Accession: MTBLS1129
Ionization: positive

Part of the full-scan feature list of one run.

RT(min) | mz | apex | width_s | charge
2.10 | 510.255 | 1.3e4 | 2 | 2
2.10 | 403.716 | 1.0e4 | 2 | 2
2.10 | 440.214 | 9.6e3 | 2 | 2
2.10 | 347.861 | 5.0e3 | 3 | -
2.11 | 233.077 | 6.1e3 | 2 | -
2.11 | 220.117 | 1.9e4 | 2 | -
2.11 | 344.603 | 1.0e4 | 2 | 2
2.11 | 283.651 | 7.4e3 | 2 | 2
2.11 | 195.122 | 7.4e3 | 2 | -
2.11 | 242.097 | 7.0e3 | 2 | -
2.11 | 650.250 | 6.0e3 | 2 | 1
2.11 | 430.860 | 4.3e3 | 3 | 3
2.12 | 366.698 | 9.1e3 | 2 | 2
2.13 | 367.704 | 1.4e4 | 2 | 2
2.13 | 257.975 | 1.2e4 | 4 | -
2.13 | 367.956 | 8.6e3 | 2 | -
2.13 | 298.042 | 4.5e3 | 11 | -
2.13 | 489.936 | 9.4e3 | 2 | 3
2.13 | 334.112 | 5.3e3 | 2 | -
2.13 | 301.696 | 4.9e3 | 3 | -
2.14 | 384.115 | 1.0e4 | 2 | 1
2.14 | 327.160 | 6.8e3 | 2 | 2
2.15 | 315.718 | 5.5e3 | 2 | -
2.15 | 315.190 | 5.0e3 | 2 | 3
2.15 | 406.201 | 9.9e3 | 2 | 2
2.15 | 347.850 | 9.2e3 | 2 | 3
2.15 | 521.272 | 7.8e3 | 2 | 2
2.15 | 456.245 | 4.4e3 | 3 | -
2.16 | 247.128 | 1.8e4 | 2 | -
2.16 | 344.685 | 7.1e3 | 2 | -
2.16 | 201.123 | 4.6e3 | 3 | -
2.17 | 416.288 | 1.1e4 | 2 | 1
2.17 | 260.199 | 7.2e3 | 2 | -
2.17 | 263.154 | 6.2e3 | 4 | 2
2.17 | 236.070 | 5.2e3 | 3 | -
2.17 | 257.979 | 1.1e4 | 27 | -
2.17 | 632.571 | 1.0e4 | 2 | 2
2.17 | 267.169 | 1.0e4 | 2 | -
2.17 | 533.330 | 8.0e3 | 2 | 1
2.17 | 333.210 | 6.2e3 | 2 | -
2.18 | 506.464 | 2.1e4 | 3 | -
2.18 | 506.661 | 1.6e4 | 3 | -
2.18 | 506.261 | 1.5e4 | 2 | 1
2.18 | 632.822 | 1.5e4 | 3 | 2
2.18 | 422.219 | 9.1e3 | 3 | -
2.18 | 390.203 | 8.6e3 | 2 | 3
2.18 | 506.860 | 8.2e3 | 3 | -
2.18 | 422.052 | 6.5e3 | 2 | 3
2.18 | 218.151 | 5.2e3 | 52 | -
2.18 | 272.933 | 6.6e3 | 15 | -
2.19 | 408.883 | 7.5e3 | 2 | 3
2.19 | 236.073 | 5.6e3 | 3 | -
2.19 | 349.145 | 4.2e3 | 3 | 2
2.19 | 630.806 | 4.8e3 | 2 | 2
2.20 | 207.111 | 4.3e3 | 2 | -
2.20 | 331.507 | 9.6e3 | 2 | 3
2.20 | 496.755 | 6.1e3 | 2 | 2
2.22 | 403.558 | 8.1e3 | 2 | 3
2.22 | 254.135 | 6.0e3 | 3 | -
2.22 | 402.188 | 4.5e3 | 2 | 2
2.22 | 378.208 | 4.4e3 | 2 | -
2.22 | 297.168 | 1.9e4 | 2 | 2
2.22 | 334.160 | 1.7e4 | 2 | -
2.22 | 482.757 | 1.5e4 | 2 | 2
2.23 | 417.244 | 2.2e4 | 2 | 1
2.23 | 373.198 | 1.2e4 | 2 | 2
2.23 | 256.459 | 4.4e3 | 2 | 3
2.23 | 392.168 | 4.3e3 | 2 | 2
2.23 | 517.261 | 1.7e4 | 2 | 1
2.23 | 384.185 | 1.6e4 | 2 | 2
2.23 | 729.412 | 1.2e4 | 2 | 1
2.23 | 472.757 | 7.2e3 | 2 | 2
2.23 | 630.347 | 6.7e3 | 3 | 1
2.24 | 302.195 | 4.2e4 | 2 | 1
2.24 | 600.547 | 7.7e3 | 2 | 2
2.24 | 585.288 | 7.0e3 | 3 | -
2.24 | 169.045 | 6.7e3 | 126 | -
2.24 | 485.356 | 6.0e3 | 2 | 1
2.25 | 600.803 | 9.2e3 | 3 | 2
2.25 | 621.759 | 5.0e3 | 2 | 2
2.26 | 525.271 | 1.0e4 | 2 | 2
2.26 | 236.073 | 4.8e3 | 8 | -
2.26 | 586.336 | 1.2e4 | 2 | 2
2.26 | 480.263 | 5.6e3 | 2 | 2
2.26 | 403.879 | 4.4e3 | 2 | 3
2.27 | 142.976 | 1.6e4 | 24 | -
2.27 | 229.155 | 1.3e4 | 2 | -
2.27 | 239.966 | 7.6e3 | 21 | -
2.27 | 136.061 | 9.0e3 | 6 | -
2.27 | 184.002 | 7.9e3 | 22 | -
2.27 | 309.695 | 6.8e3 | 2 | 2
2.27 | 429.228 | 4.8e3 | 3 | 2
2.27 | 318.175 | 4.3e3 | 2 | 3
2.28 | 476.759 | 6.8e3 | 2 | 2
2.28 | 320.079 | 4.4e3 | 5 | -
2.28 | 272.936 | 6.9e3 | 4 | -
2.28 | 555.792 | 6.7e3 | 3 | 2
2.29 | 240.067 | 1.6e4 | 3 | 1
2.29 | 308.194 | 1.1e4 | 2 | 3
2.29 | 543.952 | 9.7e3 | 3 | -
